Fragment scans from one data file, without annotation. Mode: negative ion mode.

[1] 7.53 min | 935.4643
Mz = { 78.9587, 96.9696, 157.0790, 199.0548, 281.7826, 388.3652, 756.4075, 935.4612 };
relInt = { 60, 42, 25, 31, 30, 32, 45, 100 };

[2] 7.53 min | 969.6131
Mz = { 72.9307, 139.9510, 355.0967, 533.2752, 751.4449, 969.5994 };
relInt = { 24, 25, 27, 100, 36, 52 };

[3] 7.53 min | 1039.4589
Mz = { 72.9218, 96.9696, 108.0596, 198.9172, 273.9329, 300.8660, 318.8770, 336.8879 };
relInt = { 17, 28, 13, 20, 14, 100, 68, 28 };

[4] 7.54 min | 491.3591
Mz = { 99.9113, 139.0649, 429.3073, 463.4577, 473.1879 };
relInt = { 20, 19, 23, 24, 100 };

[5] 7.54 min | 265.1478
Mz = { 53.7629, 77.5489, 96.9603, 120.4027, 164.0039, 193.6419, 265.1482 };
relInt = { 2, 3, 23, 3, 3, 3, 100 };

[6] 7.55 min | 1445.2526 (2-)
Mz = { 280.4478, 366.3016, 374.5446, 478.6670, 687.5455, 799.5395, 800.5374, 1781.7786, 1985.1902, 2008.8066, 2079.5244, 2376.8303, 2832.9001 };
relInt = { 6, 6, 7, 6, 11, 100, 46, 9, 9, 11, 9, 13, 10 };

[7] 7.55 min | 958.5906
Mz = { 78.9588, 96.9697 };
relInt = { 31, 100 };

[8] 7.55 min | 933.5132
Mz = { 90.9079, 96.9599, 122.9668, 147.8380, 241.0124, 253.2150, 255.2326, 281.2487, 283.2653, 319.8080, 364.3293, 469.7776, 492.5609, 599.0453, 835.5397 };
relInt = { 5, 11, 6, 6, 26, 7, 25, 13, 7, 6, 6, 6, 7, 6, 100 };

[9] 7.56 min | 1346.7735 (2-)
Mz = { 194.2860, 202.1513, 210.7897, 283.2141, 444.8199, 799.5353, 800.5406, 1548.0890, 2455.8938 };
relInt = { 38, 39, 49, 54, 55, 100, 89, 72, 99 };

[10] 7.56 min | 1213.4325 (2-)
Mz = { 166.6557, 173.6658, 176.9357, 179.8393, 182.1918, 194.9448, 198.9180, 216.9285, 296.8951, 300.8682, 314.9062, 336.8851, 478.3600, 919.5002, 1457.0851, 1548.4969, 2122.9116 };
relInt = { 5, 4, 5, 4, 5, 5, 51, 100, 5, 6, 35, 6, 6, 37, 8, 7, 7 };

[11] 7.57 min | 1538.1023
Mz = { 106.0702, 119.5883, 144.7760, 174.6710, 241.0110, 242.4984, 245.6604, 253.2172, 327.3333, 372.2528, 835.5353, 836.5397 };
relInt = { 9, 8, 8, 8, 13, 7, 8, 11, 8, 10, 100, 84 };

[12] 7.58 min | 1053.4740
Mz = { 73.8954, 80.9130, 90.8697, 241.0118, 283.2647, 835.5383, 872.1039, 958.8049 };
relInt = { 3, 3, 4, 8, 15, 100, 5, 6 };

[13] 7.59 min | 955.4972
Mz = { 78.9587, 112.0583, 152.9957, 226.9610, 241.0126, 253.2181, 255.2326, 274.8342, 281.2490, 283.2641, 530.6863, 540.5990, 835.5371 };
relInt = { 8, 7, 7, 6, 36, 11, 14, 6, 11, 30, 6, 6, 100 };

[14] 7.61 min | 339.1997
Mz = { 89.8609, 90.9357, 96.8812, 117.9798, 198.2444, 304.3741, 339.1999 };
relInt = { 2, 3, 3, 2, 2, 3, 100 };

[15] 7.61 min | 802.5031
Mz = { 78.9588, 96.9696, 281.2465, 282.2506, 308.2673, 309.2694 };
relInt = { 26, 100, 4, 5, 6, 4 };

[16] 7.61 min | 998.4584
Mz = { 78.9587, 96.9696, 176.9359, 194.9467, 802.5137 };
relInt = { 26, 100, 24, 32, 11 };

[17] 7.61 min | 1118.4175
Mz = { 78.9587, 96.9696, 106.0476, 176.9359, 194.9473, 198.9182, 206.0181, 210.1942, 216.9287, 274.2171, 314.9053, 632.7905, 761.2596 };
relInt = { 17, 29, 3, 5, 7, 48, 3, 4, 100, 4, 12, 3, 4 };

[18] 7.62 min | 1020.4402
Mz = { 72.8878, 78.9587, 96.9695, 134.0409, 176.9361, 198.9178, 216.9288, 225.9291, 272.0642, 314.9046, 405.1093 };
relInt = { 4, 27, 33, 4, 6, 60, 100, 4, 4, 5, 4 };

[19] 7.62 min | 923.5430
Mz = { 75.8992, 96.9601, 96.9696, 142.9792, 198.9182, 216.9298, 236.8168, 307.2650, 474.9250, 612.7859, 645.4331 };
relInt = { 5, 22, 13, 7, 13, 11, 7, 100, 7, 6, 6 };

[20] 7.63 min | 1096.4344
Mz = { 78.9586, 89.0093, 96.9697, 176.9358, 194.9470, 373.0713, 802.5033, 1055.4768 };
relInt = { 34, 8, 100, 48, 51, 9, 17, 10 };

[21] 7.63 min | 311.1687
Mz = { 52.9741, 78.0293, 81.0381, 86.0108, 99.0684, 179.2027, 180.1031, 183.0122, 311.1691 };
relInt = { 1, 1, 1, 1, 1, 1, 1, 3, 100 };

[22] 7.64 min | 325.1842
Mz = { 183.0114, 325.1845 };
relInt = { 3, 100 };

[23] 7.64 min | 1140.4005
Mz = { 96.9695, 105.9723, 198.9182, 216.9281, 300.8662, 318.8760, 336.8878, 348.1777, 422.1114, 617.6529, 716.6428, 735.9532, 957.5964 };
relInt = { 26, 14, 27, 28, 96, 100, 69, 18, 17, 19, 19, 18, 21 };

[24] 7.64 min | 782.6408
Mz = { 78.9589, 168.0432, 542.8328, 667.9703, 722.6185, 723.6198 };
relInt = { 19, 66, 3, 3, 100, 6 };

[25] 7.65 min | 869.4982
Mz = { 96.9601, 152.9962, 255.2327, 305.2492, 505.3684, 542.1188, 740.5899, 741.6422, 771.5219, 840.8997 };
relInt = { 12, 4, 38, 100, 3, 3, 3, 3, 56, 3 };

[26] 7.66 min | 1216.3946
Mz = { 96.9696, 100.1096, 198.9184, 207.1310, 216.9286, 219.1712, 294.8000, 300.7213, 314.9057, 321.0559, 335.0234, 752.4125, 781.7748, 826.7568 };
relInt = { 28, 7, 42, 7, 100, 8, 7, 7, 14, 7, 7, 7, 7, 8 };

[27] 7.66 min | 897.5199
Mz = { 78.9587, 96.9601, 96.9696, 142.1539, 149.1351, 176.9360, 194.9460, 281.2490, 307.2643, 400.3887, 496.8497, 538.0240, 687.5488, 799.5489 };
relInt = { 23, 21, 100, 4, 4, 4, 5, 40, 47, 4, 4, 4, 15, 39 };

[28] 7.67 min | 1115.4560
Mz = { 78.9586, 96.9695, 146.9110, 198.9178, 216.9284, 314.9026, 542.4772, 546.4877, 948.8010 };
relInt = { 9, 18, 9, 67, 100, 10, 11, 11, 12 };

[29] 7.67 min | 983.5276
Mz = { 96.9599, 114.0738, 115.0764, 144.8849, 241.0107, 248.7686, 252.9926, 283.2646, 303.2335, 317.3022, 503.8256, 664.7509, 885.5595 };
relInt = { 15, 8, 10, 8, 15, 8, 10, 37, 15, 9, 9, 10, 100 };

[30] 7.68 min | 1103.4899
Mz = { 241.0118, 244.3099, 303.2325, 316.6931, 356.9798, 363.7179, 384.8281, 403.1279, 404.4959, 537.4644, 581.3142, 885.5582 };
relInt = { 14, 6, 9, 8, 7, 7, 7, 6, 7, 7, 9, 100 };

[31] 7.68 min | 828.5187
Mz = { 78.9587, 96.9696 };
relInt = { 32, 100 };

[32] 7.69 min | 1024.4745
Mz = { 78.9586, 96.9696, 176.9358, 194.9471, 249.7719, 256.8098, 463.3836, 699.9064, 738.6741, 828.5203 };
relInt = { 26, 100, 22, 26, 3, 4, 3, 3, 4, 11 };

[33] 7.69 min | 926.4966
Mz = { 78.9588, 96.9696, 176.9365, 194.9471 };
relInt = { 23, 100, 17, 13 };

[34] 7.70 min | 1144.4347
Mz = { 96.9696, 122.9725, 127.0853, 176.9356, 198.9183, 216.9285, 314.9066, 323.9604, 394.6984, 533.9551, 893.5565 };
relInt = { 44, 4, 4, 6, 52, 100, 13, 4, 4, 5, 4 };

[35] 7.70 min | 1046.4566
Mz = { 78.9586, 96.9696, 176.9356, 198.9180, 216.9283, 261.0885, 286.2130, 418.5059, 519.7229, 523.4888 };
relInt = { 26, 56, 9, 69, 100, 5, 6, 6, 6, 5 };

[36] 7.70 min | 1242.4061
Mz = { 96.9695, 99.9744, 191.0174, 194.9467, 198.9180, 216.9284, 225.7459, 314.9055, 1170.1210 };
relInt = { 25, 4, 5, 9, 43, 100, 5, 17, 5 };

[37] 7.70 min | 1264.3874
Mz = { 96.9696, 173.9949, 177.1197, 198.9183, 216.9282, 300.8668, 318.8792, 336.8878, 553.4900, 934.1093, 1225.2900 };
relInt = { 17, 12, 11, 17, 21, 80, 100, 81, 11, 13, 16 };

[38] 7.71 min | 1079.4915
Mz = { 152.9955, 236.9776, 241.0126, 281.2480, 604.9898, 792.7791, 861.5509 };
relInt = { 9, 9, 11, 12, 10, 11, 100 };

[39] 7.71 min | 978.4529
Mz = { 78.9587, 96.9699, 104.8632, 127.0062, 139.8882, 152.9959, 255.2331, 281.2500, 370.2188, 391.2251, 409.2343, 518.2517, 543.0446, 673.4836, 760.5128, 782.4988 };
relInt = { 33, 14, 7, 9, 8, 53, 82, 29, 8, 56, 13, 15, 10, 52, 71, 100 };

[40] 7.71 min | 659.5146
Mz = { 57.0051, 130.0264, 140.0119, 172.9568, 179.8371, 212.9453, 256.7289, 542.6307, 659.5198 };
relInt = { 11, 13, 76, 16, 13, 12, 15, 17, 100 };

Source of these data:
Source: Homo sapiens
Acquired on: Thermo Q Exactive Orbitrap
Method: negative polarity, reversed-phase C18
Material: LNCaP AI cells
Extract: butanol-methanol (1:1)
Strain: LNCaP AI
Run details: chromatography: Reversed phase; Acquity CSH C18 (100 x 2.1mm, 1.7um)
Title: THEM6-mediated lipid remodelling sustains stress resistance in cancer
